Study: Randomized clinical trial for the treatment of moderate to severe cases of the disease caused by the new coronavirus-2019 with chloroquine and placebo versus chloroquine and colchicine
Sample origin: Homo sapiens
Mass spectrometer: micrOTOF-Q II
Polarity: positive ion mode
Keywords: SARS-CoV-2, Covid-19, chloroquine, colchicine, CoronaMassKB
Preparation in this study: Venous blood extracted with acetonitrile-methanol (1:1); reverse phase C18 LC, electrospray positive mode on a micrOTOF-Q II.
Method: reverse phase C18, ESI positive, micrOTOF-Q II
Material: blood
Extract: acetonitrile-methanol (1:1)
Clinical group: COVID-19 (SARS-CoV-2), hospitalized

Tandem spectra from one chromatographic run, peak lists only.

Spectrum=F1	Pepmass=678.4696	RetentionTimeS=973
98.982; 9%
125.002; 11%
184.073; 29%
308.963; 12%
334.922; 12%
368.167; 12%
402.708; 9%
566.283; 16%
592.155; 9%
678.466; 100%
$$$$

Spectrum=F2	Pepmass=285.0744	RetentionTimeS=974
92.055; 4%
104.050; 4%
117.055; 6%
118.060; 11%
126.025; 4%
133.082; 4%
150.004; 4%
154.048; 8%
265.061; 3%
285.072; 100%
$$$$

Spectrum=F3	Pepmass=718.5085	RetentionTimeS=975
97.057; 9%
121.057; 8%
142.927; 11%
276.902; 10%
443.946; 8%
644.097; 8%
673.273; 8%
705.476; 9%
716.485; 12%
718.513; 100%
$$$$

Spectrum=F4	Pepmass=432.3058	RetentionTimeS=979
91.054; 21%
98.980; 18%
224.069; 18%
272.992; 16%
321.268; 24%
326.302; 16%
339.264; 32%
355.326; 18%
414.281; 100%
415.321; 23%
$$$$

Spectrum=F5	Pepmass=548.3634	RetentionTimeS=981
98.976; 5%
104.099; 17%
107.078; 6%
124.990; 10%
149.090; 8%
414.293; 73%
415.296; 62%
432.311; 20%
530.362; 16%
548.368; 100%
$$$$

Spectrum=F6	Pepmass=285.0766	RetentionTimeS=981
99.003; 5%
104.041; 5%
117.049; 4%
118.071; 6%
125.022; 4%
127.018; 3%
153.066; 3%
193.080; 3%
259.087; 5%
285.075; 100%
$$$$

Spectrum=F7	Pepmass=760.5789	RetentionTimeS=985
104.114; 18%
265.254; 14%
340.270; 15%
459.870; 15%
588.087; 14%
623.497; 13%
638.438; 14%
757.567; 14%
758.583; 31%
760.589; 100%
$$$$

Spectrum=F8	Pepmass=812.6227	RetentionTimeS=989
98.975; 18%
104.106; 12%
184.064; 23%
423.296; 11%
429.847; 7%
448.963; 8%
524.421; 6%
630.595; 6%
795.642; 6%
812.632; 100%
$$$$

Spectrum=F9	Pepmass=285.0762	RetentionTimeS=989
91.046; 5%
98.992; 3%
100.016; 4%
116.044; 4%
117.047; 4%
120.072; 4%
129.022; 4%
193.091; 3%
259.074; 3%
285.075; 100%
$$$$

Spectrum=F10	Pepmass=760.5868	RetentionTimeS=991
107.087; 14%
124.994; 16%
184.103; 11%
362.175; 12%
446.116; 12%
543.042; 15%
561.150; 13%
674.368; 13%
758.559; 21%
760.581; 100%
$$$$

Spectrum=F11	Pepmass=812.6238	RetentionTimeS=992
102.058; 8%
104.105; 27%
124.995; 25%
184.075; 21%
544.609; 8%
586.892; 8%
701.316; 8%
721.154; 9%
808.594; 6%
812.623; 100%
$$$$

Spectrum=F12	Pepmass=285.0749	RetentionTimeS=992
104.047; 6%
105.028; 4%
117.053; 5%
118.057; 9%
126.025; 4%
151.012; 4%
156.036; 4%
194.779; 5%
257.092; 8%
285.074; 100%
$$$$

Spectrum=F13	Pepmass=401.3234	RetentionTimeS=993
115.049; 27%
127.100; 31%
131.080; 27%
257.004; 27%
277.209; 100%
278.245; 27%
279.215; 30%
318.151; 25%
365.295; 76%
379.276; 30%
$$$$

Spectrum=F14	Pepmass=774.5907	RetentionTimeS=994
313.218; 13%
350.892; 18%
466.108; 14%
524.946; 13%
545.199; 15%
648.951; 13%
652.393; 11%
681.370; 12%
745.143; 13%
774.589; 100%
$$$$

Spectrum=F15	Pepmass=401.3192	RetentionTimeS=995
102.053; 32%
119.078; 41%
254.264; 31%
277.214; 93%
283.337; 48%
285.935; 30%
295.222; 100%
339.189; 27%
342.011; 28%
353.900; 31%
$$$$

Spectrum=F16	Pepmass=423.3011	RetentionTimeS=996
264.947; 13%
313.267; 13%
342.178; 14%
357.366; 10%
362.004; 12%
363.999; 14%
365.217; 10%
372.151; 14%
410.084; 11%
423.302; 100%
$$$$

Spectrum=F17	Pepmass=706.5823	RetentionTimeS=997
117.067; 20%
125.003; 56%
184.072; 41%
375.883; 25%
390.002; 23%
592.197; 22%
614.506; 21%
639.835; 21%
703.563; 32%
704.529; 100%
$$$$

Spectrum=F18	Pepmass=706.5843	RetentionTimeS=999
122.142; 14%
304.002; 13%
414.845; 15%
452.911; 13%
584.845; 14%
648.359; 13%
703.407; 13%
703.540; 35%
704.488; 47%
706.590; 100%
$$$$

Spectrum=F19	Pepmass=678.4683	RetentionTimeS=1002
96.036; 6%
184.068; 7%
266.168; 6%
324.224; 8%
326.094; 6%
405.037; 8%
462.965; 9%
503.880; 6%
607.628; 8%
678.467; 100%
$$$$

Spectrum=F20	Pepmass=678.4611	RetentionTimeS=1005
124.995; 13%
184.068; 8%
352.875; 6%
393.966; 6%
424.287; 6%
451.259; 6%
536.283; 7%
579.608; 6%
579.782; 5%
678.461; 100%
$$$$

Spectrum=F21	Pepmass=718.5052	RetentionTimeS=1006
104.101; 77%
118.075; 46%
184.077; 100%
294.996; 53%
417.006; 48%
435.957; 49%
501.207; 49%
542.229; 72%
593.698; 52%
716.463; 63%
$$$$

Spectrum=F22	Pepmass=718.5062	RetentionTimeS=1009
124.997; 100%
185.076; 95%
393.853; 91%
404.016; 88%
417.907; 86%
473.744; 86%
540.111; 88%
562.236; 98%
601.347; 88%
677.005; 93%
$$$$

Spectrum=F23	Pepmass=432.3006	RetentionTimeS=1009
119.096; 20%
133.089; 14%
291.197; 17%
310.235; 17%
361.243; 15%
370.298; 15%
390.996; 13%
408.949; 13%
414.290; 100%
415.306; 34%
$$$$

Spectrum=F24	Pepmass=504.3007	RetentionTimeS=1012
291.221; 14%
335.242; 12%
353.917; 12%
359.202; 10%
362.243; 21%
365.252; 21%
391.094; 14%
394.091; 10%
447.111; 14%
461.254; 100%
$$$$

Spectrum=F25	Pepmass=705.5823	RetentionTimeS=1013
104.100; 10%
124.996; 6%
184.074; 11%
389.966; 4%
409.975; 4%
593.443; 4%
629.608; 4%
702.571; 7%
703.540; 10%
705.581; 100%
$$$$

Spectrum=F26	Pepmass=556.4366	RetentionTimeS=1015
124.020; 20%
125.003; 83%
129.093; 21%
308.045; 19%
324.058; 87%
368.039; 43%
369.043; 31%
371.224; 100%
372.226; 25%
396.035; 44%
$$$$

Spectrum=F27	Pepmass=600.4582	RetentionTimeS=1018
98.979; 32%
149.979; 34%
284.885; 35%
337.241; 30%
341.297; 81%
406.875; 35%
415.251; 100%
433.137; 30%
583.221; 31%
600.464; 35%
$$$$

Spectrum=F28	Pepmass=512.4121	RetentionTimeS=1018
104.101; 39%
112.015; 47%
304.178; 40%
327.188; 100%
334.828; 41%
340.274; 50%
345.333; 58%
354.915; 40%
373.051; 44%
444.803; 48%
$$$$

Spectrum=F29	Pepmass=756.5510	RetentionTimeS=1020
124.993; 10%
146.972; 6%
270.887; 6%
380.843; 6%
413.246; 7%
601.822; 6%
692.783; 6%
708.824; 8%
754.297; 7%
756.549; 100%
$$$$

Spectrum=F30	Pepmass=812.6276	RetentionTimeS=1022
184.074; 18%
264.288; 7%
328.040; 8%
430.970; 8%
726.748; 7%
773.784; 9%
786.575; 7%
805.549; 9%
808.839; 8%
812.631; 100%
$$$$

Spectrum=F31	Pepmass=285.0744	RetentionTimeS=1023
91.036; 3%
117.048; 3%
119.061; 3%
125.010; 6%
143.078; 3%
150.018; 4%
177.005; 3%
257.078; 6%
259.086; 3%
285.078; 100%
$$$$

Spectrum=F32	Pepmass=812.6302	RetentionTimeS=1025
98.984; 9%
104.081; 6%
125.003; 20%
184.096; 8%
185.081; 5%
363.980; 5%
658.143; 6%
680.791; 6%
740.603; 6%
812.629; 100%
$$$$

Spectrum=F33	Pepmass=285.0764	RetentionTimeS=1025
117.055; 4%
118.068; 3%
119.076; 4%
127.011; 4%
139.018; 3%
143.063; 4%
154.073; 4%
165.085; 3%
257.080; 5%
285.075; 100%
$$$$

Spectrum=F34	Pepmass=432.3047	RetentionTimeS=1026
95.079; 35%
104.099; 36%
133.095; 38%
142.077; 33%
259.731; 45%
321.251; 54%
360.180; 33%
392.847; 34%
414.307; 100%
424.282; 45%
$$$$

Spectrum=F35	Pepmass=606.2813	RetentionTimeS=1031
102.092; 58%
104.104; 22%
268.015; 38%
322.003; 100%
322.100; 23%
323.009; 30%
440.885; 25%
447.900; 25%
504.778; 22%
588.249; 39%
$$$$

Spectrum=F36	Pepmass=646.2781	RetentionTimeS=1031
102.087; 6%
104.107; 24%
288.971; 7%
364.693; 4%
546.342; 9%
564.320; 5%
627.459; 6%
644.262; 6%
644.487; 10%
646.272; 100%
$$$$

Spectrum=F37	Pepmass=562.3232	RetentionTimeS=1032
104.104; 46%
285.119; 9%
291.188; 9%
292.102; 10%
490.417; 10%
496.817; 14%
502.300; 11%
503.240; 98%
540.753; 10%
562.317; 100%
$$$$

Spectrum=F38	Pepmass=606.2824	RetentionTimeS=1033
92.051; 45%
102.084; 54%
267.995; 59%
294.007; 44%
307.987; 49%
322.006; 100%
336.886; 49%
467.234; 48%
553.260; 61%
558.271; 46%
$$$$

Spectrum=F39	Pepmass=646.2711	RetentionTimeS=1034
104.103; 29%
116.983; 8%
305.973; 8%
524.350; 11%
546.344; 14%
548.340; 7%
608.302; 8%
611.242; 7%
627.468; 12%
646.269; 100%
$$$$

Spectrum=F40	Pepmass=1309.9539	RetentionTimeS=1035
104.105; 22%
506.361; 17%
524.366; 100%
525.364; 34%
546.342; 14%
562.320; 7%
786.593; 78%
787.607; 34%
788.587; 8%
1309.959; 38%
$$$$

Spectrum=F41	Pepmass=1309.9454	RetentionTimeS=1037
104.101; 36%
487.270; 16%
524.364; 100%
525.357; 31%
786.588; 67%
787.611; 27%
788.613; 17%
789.617; 13%
808.573; 14%
1309.949; 53%
$$$$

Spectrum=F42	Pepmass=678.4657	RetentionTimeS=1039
102.086; 5%
104.127; 5%
124.999; 5%
506.343; 6%
522.229; 5%
546.339; 14%
625.230; 5%
676.305; 5%
676.467; 9%
678.467; 100%
$$$$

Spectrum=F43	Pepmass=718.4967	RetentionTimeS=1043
98.982; 7%
105.082; 5%
124.994; 11%
184.084; 4%
359.155; 4%
366.140; 4%
389.962; 4%
682.380; 4%
701.528; 4%
718.496; 100%
$$$$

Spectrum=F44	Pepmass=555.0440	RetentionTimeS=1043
112.018; 20%
135.082; 25%
296.062; 46%
324.055; 100%
340.253; 21%
352.035; 29%
368.039; 21%
396.032; 53%
415.271; 29%
455.919; 20%
$$$$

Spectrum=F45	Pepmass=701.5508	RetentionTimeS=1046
124.998; 25%
184.073; 14%
262.887; 4%
268.211; 4%
335.154; 5%
337.260; 7%
464.840; 6%
549.680; 4%
683.545; 6%
701.541; 100%
$$$$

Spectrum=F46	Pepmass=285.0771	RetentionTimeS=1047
91.043; 4%
105.045; 5%
116.044; 3%
118.066; 5%
125.010; 5%
133.115; 4%
147.067; 3%
151.007; 5%
259.084; 4%
285.075; 100%
$$$$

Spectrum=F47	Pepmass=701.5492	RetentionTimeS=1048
98.978; 14%
124.996; 14%
184.080; 23%
308.128; 7%
339.279; 6%
445.510; 7%
452.804; 7%
684.535; 10%
685.560; 6%
701.548; 100%
$$$$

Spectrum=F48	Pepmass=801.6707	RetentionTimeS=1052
125.031; 41%
217.819; 40%
270.080; 42%
301.005; 35%
325.028; 31%
381.842; 40%
503.294; 29%
514.314; 32%
577.505; 29%
801.678; 100%
$$$$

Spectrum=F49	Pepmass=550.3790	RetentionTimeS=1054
104.102; 33%
107.914; 4%
339.251; 4%
363.013; 4%
428.999; 4%
458.263; 4%
523.034; 4%
532.371; 12%
545.042; 5%
550.382; 100%
$$$$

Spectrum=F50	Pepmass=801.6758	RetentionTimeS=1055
124.990; 76%
259.980; 59%
270.844; 54%
283.977; 46%
322.940; 76%
339.156; 60%
520.600; 67%
605.687; 49%
770.387; 57%
801.665; 100%
$$$$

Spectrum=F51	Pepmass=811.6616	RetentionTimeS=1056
95.078; 9%
98.979; 18%
104.106; 23%
125.001; 31%
184.070; 31%
262.251; 8%
277.957; 8%
502.319; 9%
619.309; 10%
811.655; 100%
$$$$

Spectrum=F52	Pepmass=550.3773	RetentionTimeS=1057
103.032; 6%
104.102; 27%
123.099; 5%
124.997; 6%
258.119; 5%
282.206; 6%
495.832; 5%
532.358; 15%
533.369; 6%
550.384; 100%
$$$$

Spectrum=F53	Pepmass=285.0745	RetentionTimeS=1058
91.049; 3%
93.024; 3%
104.045; 9%
117.049; 8%
122.052; 3%
125.009; 3%
143.049; 2%
193.112; 2%
245.931; 3%
285.075; 100%
$$$$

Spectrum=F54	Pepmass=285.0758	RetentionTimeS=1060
103.047; 2%
117.058; 3%
118.058; 7%
119.070; 3%
125.028; 3%
165.987; 3%
193.094; 3%
255.075; 3%
257.089; 5%
285.074; 100%
$$$$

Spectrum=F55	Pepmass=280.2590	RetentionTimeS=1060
92.047; 37%
95.076; 100%
97.069; 35%
100.070; 48%
112.087; 31%
113.098; 31%
117.068; 36%
128.110; 44%
149.023; 38%
280.256; 71%
$$$$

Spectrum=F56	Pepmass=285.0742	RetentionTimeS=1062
104.064; 4%
113.057; 4%
116.044; 4%
118.058; 9%
119.066; 6%
125.014; 4%
154.053; 3%
258.060; 4%
269.051; 4%
285.074; 100%
$$$$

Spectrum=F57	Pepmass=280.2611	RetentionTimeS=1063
93.069; 77%
98.057; 40%
100.070; 58%
105.064; 100%
107.085; 84%
119.077; 65%
131.078; 43%
133.020; 45%
263.230; 76%
264.222; 40%
$$$$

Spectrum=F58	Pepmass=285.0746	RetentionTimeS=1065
104.037; 2%
116.004; 3%
116.037; 3%
119.127; 3%
165.064; 2%
192.073; 3%
258.076; 3%
259.129; 2%
271.041; 3%
285.078; 100%
$$$$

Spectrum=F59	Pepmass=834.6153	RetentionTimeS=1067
104.095; 87%
106.072; 91%
414.248; 100%
452.836; 91%
487.273; 89%
574.496; 78%
629.567; 78%
752.495; 93%
773.390; 85%
834.613; 98%
$$$$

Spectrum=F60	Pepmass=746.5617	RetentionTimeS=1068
95.078; 8%
184.069; 11%
329.203; 8%
364.255; 9%
505.950; 27%
547.331; 57%
549.331; 9%
729.533; 8%
744.534; 28%
746.563; 100%
$$$$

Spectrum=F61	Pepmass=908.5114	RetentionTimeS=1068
268.003; 62%
281.149; 84%
283.969; 87%
304.993; 67%
349.948; 67%
433.722; 75%
499.655; 98%
566.860; 75%
610.584; 100%
661.688; 65%
$$$$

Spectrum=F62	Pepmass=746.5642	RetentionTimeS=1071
104.099; 9%
327.185; 8%
347.001; 8%
353.194; 10%
547.333; 59%
548.385; 13%
709.247; 11%
744.520; 27%
744.718; 19%
746.556; 100%
$$$$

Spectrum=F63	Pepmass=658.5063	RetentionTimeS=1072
110.085; 7%
348.967; 6%
379.140; 6%
415.243; 10%
459.276; 100%
460.293; 18%
483.837; 6%
519.452; 6%
520.504; 6%
658.516; 47%
$$$$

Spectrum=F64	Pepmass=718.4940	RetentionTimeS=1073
98.978; 4%
104.113; 4%
124.998; 7%
278.270; 3%
366.043; 3%
396.203; 4%
476.260; 4%
567.405; 4%
716.561; 4%
718.500; 100%
$$$$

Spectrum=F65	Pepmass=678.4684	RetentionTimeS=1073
109.096; 3%
115.081; 4%
143.008; 5%
310.100; 4%
361.213; 3%
490.269; 3%
494.674; 3%
590.202; 3%
617.097; 4%
678.466; 100%
$$$$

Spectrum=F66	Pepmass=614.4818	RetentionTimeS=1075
89.054; 10%
320.000; 6%
337.281; 15%
371.222; 11%
415.246; 100%
416.255; 14%
534.931; 6%
587.077; 6%
597.446; 9%
614.479; 65%
$$$$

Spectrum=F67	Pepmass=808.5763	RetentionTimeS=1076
104.100; 29%
124.998; 41%
146.974; 9%
184.074; 19%
502.314; 7%
625.509; 7%
626.516; 12%
749.502; 8%
793.651; 7%
808.571; 100%
$$$$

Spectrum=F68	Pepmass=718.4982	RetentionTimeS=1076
98.978; 2%
125.000; 7%
353.999; 3%
355.138; 2%
413.262; 2%
471.011; 2%
507.148; 3%
640.661; 2%
714.941; 2%
718.500; 100%
$$$$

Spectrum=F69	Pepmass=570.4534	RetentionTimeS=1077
327.188; 7%
353.218; 10%
371.224; 100%
372.228; 18%
376.942; 6%
408.773; 9%
465.084; 6%
502.304; 6%
553.413; 12%
570.450; 10%
$$$$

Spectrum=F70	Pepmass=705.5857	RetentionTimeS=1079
98.981; 4%
125.993; 4%
184.069; 14%
222.204; 4%
323.073; 4%
503.315; 4%
626.961; 4%
702.549; 6%
703.553; 21%
705.576; 100%
$$$$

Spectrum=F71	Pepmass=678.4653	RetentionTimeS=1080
104.106; 8%
185.088; 4%
535.484; 3%
551.319; 3%
577.413; 3%
594.717; 4%
613.940; 3%
635.439; 3%
676.469; 5%
678.463; 100%
$$$$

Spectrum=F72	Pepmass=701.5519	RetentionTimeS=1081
98.975; 9%
124.995; 14%
184.072; 12%
299.069; 6%
302.015; 8%
332.102; 6%
503.305; 14%
659.268; 6%
699.509; 9%
701.546; 100%
$$$$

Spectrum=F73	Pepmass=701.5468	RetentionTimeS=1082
98.976; 11%
124.994; 13%
184.068; 21%
346.010; 10%
363.008; 8%
413.132; 7%
500.452; 7%
503.316; 14%
548.184; 7%
701.539; 100%
$$$$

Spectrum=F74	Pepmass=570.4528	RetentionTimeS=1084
133.082; 28%
309.216; 17%
357.155; 18%
371.225; 100%
390.952; 16%
463.108; 16%
507.861; 19%
509.393; 24%
555.425; 16%
570.448; 56%
$$$$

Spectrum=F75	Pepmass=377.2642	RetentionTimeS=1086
297.191; 11%
317.043; 12%
327.821; 9%
362.096; 11%
377.264; 100%
$$$$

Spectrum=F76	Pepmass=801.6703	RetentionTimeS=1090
134.954; 23%
184.069; 22%
423.358; 19%
468.189; 22%
530.118; 36%
648.660; 24%
757.583; 20%
764.035; 27%
769.467; 20%
801.679; 100%
$$$$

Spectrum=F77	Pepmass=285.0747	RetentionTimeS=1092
104.046; 3%
110.995; 4%
112.006; 4%
113.010; 5%
125.008; 7%
140.000; 4%
206.080; 5%
257.071; 3%
258.078; 4%
285.073; 100%
$$$$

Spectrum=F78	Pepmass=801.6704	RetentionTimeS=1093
98.974; 37%
104.100; 34%
283.995; 56%
478.231; 38%
502.329; 52%
633.982; 38%
745.485; 34%
764.510; 35%
768.459; 38%
801.663; 100%
$$$$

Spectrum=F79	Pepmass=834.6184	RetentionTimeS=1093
98.974; 28%
104.115; 30%
184.070; 29%
423.047; 26%
645.849; 25%
651.543; 46%
652.592; 42%
801.363; 24%
808.554; 44%
834.629; 100%
$$$$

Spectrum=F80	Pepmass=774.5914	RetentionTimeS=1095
184.075; 21%
342.991; 12%
346.007; 11%
377.262; 10%
441.678; 13%
495.392; 11%
591.347; 11%
693.076; 16%
711.369; 12%
774.591; 100%
$$$$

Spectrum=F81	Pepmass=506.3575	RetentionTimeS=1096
334.810; 20%
342.003; 30%
365.269; 100%
367.268; 21%
378.125; 24%
411.891; 26%
463.904; 24%
481.830; 29%
483.796; 23%
506.363; 28%
$$$$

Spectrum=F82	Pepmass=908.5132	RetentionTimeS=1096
102.086; 42%
146.972; 43%
156.962; 43%
266.985; 57%
305.961; 60%
306.972; 42%
591.279; 49%
628.578; 59%
875.561; 74%
893.566; 100%
$$$$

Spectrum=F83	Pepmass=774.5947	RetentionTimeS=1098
284.039; 9%
305.942; 9%
355.960; 8%
402.102; 9%
419.269; 8%
467.893; 11%
521.201; 15%
575.240; 9%
590.518; 9%
774.593; 100%
$$$$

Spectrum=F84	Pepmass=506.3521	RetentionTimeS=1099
124.994; 47%
291.151; 33%
365.269; 100%
366.282; 32%
367.295; 49%
368.966; 46%
378.258; 45%
389.846; 34%
390.167; 38%
443.871; 41%
$$$$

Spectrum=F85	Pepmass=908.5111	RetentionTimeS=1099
102.076; 45%
283.994; 50%
292.021; 43%
305.978; 100%
307.975; 48%
333.015; 49%
463.916; 37%
502.305; 44%
568.110; 34%
894.556; 43%
$$$$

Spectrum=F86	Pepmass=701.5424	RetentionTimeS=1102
184.102; 100%
381.988; 42%
454.900; 36%
494.303; 36%
503.295; 84%
547.766; 36%
663.889; 37%
685.535; 42%
697.810; 41%
699.537; 41%
$$$$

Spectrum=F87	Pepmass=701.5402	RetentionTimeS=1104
124.994; 42%
184.077; 38%
337.254; 28%
352.002; 16%
449.094; 16%
475.128; 16%
503.290; 38%
522.706; 16%
699.426; 22%
701.533; 100%
$$$$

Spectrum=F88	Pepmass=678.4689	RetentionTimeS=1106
124.999; 11%
126.997; 3%
184.063; 4%
354.677; 3%
357.125; 3%
509.411; 3%
515.721; 3%
615.999; 2%
676.422; 2%
678.465; 100%
$$$$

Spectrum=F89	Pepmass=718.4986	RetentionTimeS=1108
104.098; 2%
124.991; 2%
184.074; 3%
185.205; 2%
363.264; 2%
451.868; 2%
546.396; 2%
715.204; 2%
716.467; 3%
718.495; 100%
$$$$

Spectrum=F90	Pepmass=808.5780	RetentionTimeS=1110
124.999; 35%
146.977; 6%
184.077; 19%
603.517; 8%
625.503; 10%
626.518; 8%
749.501; 16%
750.479; 6%
786.584; 11%
808.570; 100%
$$$$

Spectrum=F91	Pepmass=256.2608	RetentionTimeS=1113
102.084; 14%
103.094; 2%
116.100; 2%
118.071; 1%
132.969; 1%
147.012; 2%
190.973; 1%
234.988; 2%
256.261; 100%
$$$$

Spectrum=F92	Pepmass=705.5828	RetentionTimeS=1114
104.111; 12%
124.996; 12%
184.078; 7%
369.370; 7%
432.058; 7%
503.296; 14%
541.278; 9%
659.159; 6%
703.542; 34%
705.588; 100%
$$$$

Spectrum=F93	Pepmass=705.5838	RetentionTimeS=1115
104.103; 15%
106.108; 10%
318.253; 8%
345.983; 8%
469.164; 9%
470.080; 8%
696.420; 10%
702.549; 12%
703.552; 48%
705.588; 100%
$$$$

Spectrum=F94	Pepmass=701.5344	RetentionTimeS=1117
146.974; 17%
184.118; 18%
271.258; 14%
346.024; 14%
423.955; 14%
452.834; 15%
621.375; 16%
660.380; 16%
692.390; 16%
701.530; 100%
$$$$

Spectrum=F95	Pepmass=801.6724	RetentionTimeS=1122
95.076; 56%
184.074; 65%
289.045; 65%
356.033; 100%
500.939; 93%
503.293; 61%
506.361; 75%
522.196; 100%
690.064; 88%
796.568; 70%
$$$$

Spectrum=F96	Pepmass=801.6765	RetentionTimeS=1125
124.993; 15%
291.017; 17%
394.894; 13%
469.339; 14%
503.480; 11%
510.867; 16%
722.107; 23%
759.293; 11%
783.562; 11%
801.678; 100%
$$$$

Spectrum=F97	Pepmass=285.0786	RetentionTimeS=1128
90.036; 4%
105.026; 5%
117.059; 5%
125.006; 4%
126.026; 4%
152.031; 5%
193.083; 5%
257.090; 4%
258.074; 4%
285.077; 100%
$$$$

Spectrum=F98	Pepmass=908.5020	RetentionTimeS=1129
104.090; 41%
146.100; 50%
283.995; 50%
306.968; 100%
325.018; 44%
384.967; 35%
628.580; 59%
815.166; 41%
857.505; 33%
878.743; 43%
$$$$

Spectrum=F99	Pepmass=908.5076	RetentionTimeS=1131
266.996; 100%
305.977; 61%
306.971; 55%
307.981; 37%
428.830; 42%
558.431; 38%
609.212; 35%
630.645; 40%
809.546; 50%
875.559; 37%
$$$$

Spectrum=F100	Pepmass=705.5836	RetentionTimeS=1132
104.098; 47%
124.994; 20%
184.087; 18%
185.095; 19%
264.269; 15%
331.737; 14%
504.468; 15%
606.805; 14%
702.474; 18%
703.558; 100%
$$$$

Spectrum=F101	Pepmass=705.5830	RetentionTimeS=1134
124.996; 27%
184.054; 10%
265.183; 12%
277.065; 8%
301.140; 11%
311.967; 9%
337.954; 10%
445.896; 9%
703.539; 52%
705.581; 100%
$$$$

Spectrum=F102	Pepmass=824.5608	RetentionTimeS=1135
264.257; 76%
322.981; 69%
488.322; 71%
597.550; 76%
603.524; 100%
611.618; 73%
647.600; 75%
664.188; 88%
666.727; 78%
782.995; 71%
$$$$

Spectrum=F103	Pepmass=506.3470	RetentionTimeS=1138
105.069; 38%
133.969; 30%
313.240; 29%
348.187; 28%
353.235; 40%
357.265; 28%
365.259; 100%
419.961; 42%
444.130; 42%
445.881; 33%
$$$$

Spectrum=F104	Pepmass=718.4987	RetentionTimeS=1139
86.103; 2%
124.998; 5%
184.081; 2%
316.151; 2%
342.814; 2%
504.317; 2%
533.796; 3%
586.571; 2%
716.544; 6%
718.501; 100%
$$$$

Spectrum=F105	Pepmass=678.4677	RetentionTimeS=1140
124.995; 11%
185.117; 2%
302.016; 2%
469.919; 2%
508.966; 2%
541.366; 2%
548.896; 2%
641.023; 2%
676.419; 3%
678.465; 100%
$$$$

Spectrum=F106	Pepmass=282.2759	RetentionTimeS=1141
91.050; 20%
95.081; 55%
107.079; 27%
111.109; 33%
114.084; 20%
125.099; 23%
128.097; 24%
135.108; 22%
265.243; 23%
282.276; 100%
$$$$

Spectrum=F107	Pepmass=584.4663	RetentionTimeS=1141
89.050; 16%
302.142; 11%
304.249; 45%
305.265; 28%
371.221; 100%
372.224; 19%
386.936; 11%
507.338; 9%
543.772; 12%
567.439; 17%
$$$$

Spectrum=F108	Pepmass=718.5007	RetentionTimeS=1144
98.975; 4%
105.117; 2%
125.023; 3%
184.072; 2%
304.268; 3%
499.243; 3%
503.297; 5%
653.889; 2%
661.065; 2%
718.499; 100%
$$$$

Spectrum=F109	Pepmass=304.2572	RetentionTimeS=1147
107.080; 78%
109.018; 100%
157.758; 61%
269.265; 16%
$$$$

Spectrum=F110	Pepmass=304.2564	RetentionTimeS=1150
140.136; 14%
276.129; 100%
304.260; 64%
$$$$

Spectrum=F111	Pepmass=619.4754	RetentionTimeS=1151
98.975; 7%
104.106; 11%
110.052; 6%
124.996; 29%
159.101; 4%
184.073; 13%
338.870; 5%
362.087; 4%
535.827; 5%
619.471; 100%
$$$$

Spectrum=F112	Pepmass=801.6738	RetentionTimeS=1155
280.256; 8%
398.204; 13%
462.322; 11%
597.724; 7%
646.991; 9%
744.511; 7%
757.486; 7%
771.556; 7%
786.625; 11%
801.663; 100%
$$$$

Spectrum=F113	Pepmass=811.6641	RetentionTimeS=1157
98.980; 5%
104.099; 18%
124.996; 36%
184.078; 33%
262.242; 3%
502.308; 3%
506.357; 4%
757.537; 3%
795.671; 3%
811.657; 100%
$$$$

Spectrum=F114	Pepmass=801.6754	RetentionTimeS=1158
104.105; 21%
125.002; 10%
528.535; 11%
631.502; 9%
668.963; 9%
704.344; 10%
749.289; 11%
751.488; 10%
763.478; 9%
801.672; 100%
$$$$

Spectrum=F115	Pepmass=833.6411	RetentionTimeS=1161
390.360; 37%
485.830; 44%
524.209; 42%
539.891; 47%
651.544; 62%
652.750; 43%
653.455; 40%
775.550; 100%
776.566; 80%
833.632; 81%
$$$$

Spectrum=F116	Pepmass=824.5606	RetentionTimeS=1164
104.097; 33%
105.108; 54%
530.268; 33%
569.274; 31%
628.582; 40%
664.905; 31%
731.117; 50%
766.480; 100%
768.241; 34%
809.662; 43%
$$$$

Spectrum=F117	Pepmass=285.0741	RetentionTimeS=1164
92.051; 3%
118.064; 7%
125.019; 8%
141.034; 3%
180.083; 4%
256.105; 4%
257.087; 4%
259.078; 4%
282.290; 3%
285.076; 100%
$$$$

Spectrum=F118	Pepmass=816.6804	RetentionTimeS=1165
283.987; 37%
345.991; 44%
441.278; 44%
553.361; 37%
592.184; 48%
786.575; 63%
788.957; 56%
799.691; 48%
808.562; 58%
816.674; 100%
$$$$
